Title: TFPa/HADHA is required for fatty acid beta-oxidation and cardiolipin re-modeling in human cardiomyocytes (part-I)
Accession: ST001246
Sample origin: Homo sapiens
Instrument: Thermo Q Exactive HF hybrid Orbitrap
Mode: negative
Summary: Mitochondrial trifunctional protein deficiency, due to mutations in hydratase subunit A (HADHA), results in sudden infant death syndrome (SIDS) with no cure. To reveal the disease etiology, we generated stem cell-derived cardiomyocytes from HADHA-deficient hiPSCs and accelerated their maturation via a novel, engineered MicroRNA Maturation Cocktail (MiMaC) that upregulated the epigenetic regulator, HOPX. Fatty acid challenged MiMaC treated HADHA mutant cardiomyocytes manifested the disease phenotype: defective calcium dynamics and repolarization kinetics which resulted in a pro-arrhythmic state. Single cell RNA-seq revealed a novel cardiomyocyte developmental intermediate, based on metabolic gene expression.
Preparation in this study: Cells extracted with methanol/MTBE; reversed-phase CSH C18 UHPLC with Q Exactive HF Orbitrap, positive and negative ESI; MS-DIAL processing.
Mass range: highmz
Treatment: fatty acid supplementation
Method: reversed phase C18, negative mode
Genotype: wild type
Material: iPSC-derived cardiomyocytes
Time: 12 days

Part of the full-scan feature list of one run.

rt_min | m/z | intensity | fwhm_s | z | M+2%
5.84 | 1540.0948 | 7.5e4 | 4 | 1 | -
5.84 | 1347.0682 | 6.1e4 | 5 | 1 | 46
5.84 | 1510.1211 | 5.0e4 | 3 | - | -
5.84 | 1282.0670 | 2.8e4 | 2 | 1 | -
5.84 | 1475.1556 | 2.5e4 | 5 | - | -
5.84 | 1567.0928 | 2.4e4 | 2 | - | -
5.84 | 1266.0722 | 2.3e4 | 3 | 1 | -
5.84 | 1537.1405 | 1.7e4 | 1 | - | -
5.84 | 1453.2555 | 4.2e4 | 2 | - | -
5.84 | 1598.2330 | 3.6e4 | 2 | - | -
5.84 | 1484.1085 | 2.9e4 | 1 | - | -
5.84 | 1629.1664 | 2.7e4 | 2 | - | -
5.84 | 1606.0753 | 2.5e4 | 5 | - | -
5.84 | 1257.0729 | 2.2e4 | 1 | - | -
5.84 | 1463.1562 | 1.8e4 | 3 | - | -
5.85 | 1885.3118 | 2.5e4 | 1 | - | -
5.85 | 1279.0769 | 1.3e5 | 3 | 1 | -
5.85 | 1452.2962 | 5.3e4 | 3 | 1 | -
5.85 | 1882.3079 | 5.0e4 | 2 | - | -
5.85 | 1332.0824 | 3.8e4 | 2 | 1 | -
5.85 | 1440.0808 | 2.1e4 | 4 | - | -
5.86 | 1525.1821 | 1.3e5 | 3 | 1 | -
5.86 | 1490.0915 | 6.7e4 | 6 | - | -
5.86 | 1287.0755 | 5.5e4 | 4 | - | -
5.86 | 1316.0838 | 5.3e4 | 4 | - | -
5.86 | 1484.1025 | 4.2e4 | 3 | 1 | -
5.86 | 1883.3048 | 4.2e4 | 3 | 1 | -
5.86 | 1551.2025 | 3.7e4 | 3 | - | -
5.86 | 1413.1520 | 3.5e4 | 4 | 1 | -
5.86 | 1289.0729 | 2.9e4 | 3 | - | -
5.86 | 1584.0123 | 2.6e4 | 2 | - | -
5.86 | 1244.8185 | 2.4e4 | 3 | 1 | -
5.86 | 1620.0289 | 1.8e4 | 2 | - | -
5.87 | 1501.8029 | 4.3e4 | 2 | 2 | -
5.87 | 1388.9660 | 2.6e4 | 2 | 1 | -
5.87 | 1363.9487 | 6.2e4 | 4 | 1 | 78
5.87 | 1600.0587 | 5.2e4 | 3 | 1 | 51
5.87 | 1593.1279 | 2.5e4 | 4 | - | -
5.87 | 1379.9900 | 2.3e4 | 25 | - | -
5.87 | 1277.8918 | 2.2e4 | 3 | - | -
5.87 | 1281.0816 | 2.1e4 | 1 | - | -
5.87 | 1318.8506 | 2.0e4 | 2 | - | -
5.88 | 1555.1233 | 1.3e5 | 3 | - | -
5.88 | 1503.3269 | 1.2e5 | 3 | - | -
5.88 | 1249.8618 | 8.3e4 | 4 | 1 | 62
5.88 | 1541.0924 | 6.4e4 | 5 | - | -
5.88 | 1491.0916 | 5.8e4 | 6 | - | -
5.88 | 1274.8848 | 5.5e4 | 4 | 1 | -
5.88 | 1317.0954 | 4.9e4 | 3 | - | -
5.88 | 1288.0747 | 4.7e4 | 4 | - | -
5.88 | 1502.3855 | 4.5e4 | 4 | - | -
5.88 | 1321.8944 | 3.6e4 | 3 | 1 | -
5.88 | 1412.1450 | 3.6e4 | 3 | - | -
5.88 | 1334.0961 | 3.4e4 | 3 | 1 | -
5.88 | 1668.2250 | 3.4e4 | 4 | 1 | -
5.88 | 1336.8688 | 2.5e4 | 1 | - | -
5.88 | 1466.0932 | 2.5e4 | 1 | 1 | 91
5.88 | 1552.2050 | 2.1e4 | 2 | - | -
5.88 | 1579.9710 | 1.9e4 | 5 | - | -
5.88 | 1278.8185 | 1.8e4 | 2 | - | -
5.88 | 1513.1726 | 9.6e4 | 3 | - | -
5.88 | 1204.7850 | 3.6e4 | 1 | - | -
5.88 | 1585.0215 | 2.9e4 | 1 | - | -
5.88 | 1220.7863 | 2.3e4 | 2 | - | -
5.88 | 1320.8617 | 2.3e4 | 3 | - | -
5.88 | 1423.9031 | 2.1e4 | 2 | 1 | -
5.88 | 1232.8356 | 2.0e4 | 2 | 1 | -
5.88 | 1352.8684 | 1.8e4 | 3 | - | -
5.89 | 1516.1078 | 9.9e4 | 4 | 1 | -
5.89 | 1556.1350 | 7.4e4 | 4 | - | -
5.89 | 1459.1614 | 7.1e4 | 5 | - | -
5.89 | 1276.8872 | 3.2e4 | 3 | - | -
5.89 | 1262.8302 | 2.2e4 | 1 | - | -
5.89 | 1313.0924 | 2.1e4 | 3 | - | -
5.89 | 1554.1179 | 1.2e5 | 4 | - | -
5.89 | 1469.1271 | 7.4e4 | 3 | - | -
5.89 | 1260.8171 | 1.9e4 | 1 | - | -
5.89 | 1252.8702 | 1.9e4 | 1 | - | -
5.90 | 1499.1192 | 2.4e4 | 2 | - | -
5.90 | 1607.0746 | 2.7e4 | 4 | - | -
5.91 | 1492.1072 | 3.4e4 | 2 | - | -
5.91 | 1550.0910 | 1.3e5 | 4 | 1 | 52
5.91 | 1614.1846 | 1.0e5 | 3 | 1 | 46
5.91 | 1213.7663 | 8.8e4 | 9 | - | -
5.91 | 1670.1610 | 3.6e4 | 2 | 1 | 65
5.91 | 1446.1257 | 2.0e4 | 5 | - | -
5.91 | 1329.8526 | 1.7e4 | 3 | - | -
5.91 | 1656.1543 | 1.7e4 | 1 | 1 | -
5.92 | 1498.1147 | 7.1e4 | 5 | - | -
5.92 | 1460.1669 | 6.2e4 | 5 | 1 | 69
5.92 | 1431.0932 | 1.2e5 | 5 | 1 | 17
5.92 | 1457.1050 | 1.1e5 | 8 | 1 | -
5.92 | 1592.1830 | 1.0e5 | 3 | 1 | -
5.92 | 1413.8840 | 1.0e5 | 3 | 1 | 37
5.92 | 1655.2709 | 4.8e4 | 2 | 1 | 77
5.92 | 1606.1754 | 4.7e4 | 3 | 1 | -
5.92 | 1568.0943 | 4.6e4 | 2 | 1 | -
5.92 | 1373.0814 | 4.4e4 | 3 | 1 | 39
5.92 | 1499.1379 | 3.7e4 | 2 | - | -
5.92 | 1387.8664 | 3.3e4 | 3 | 1 | -
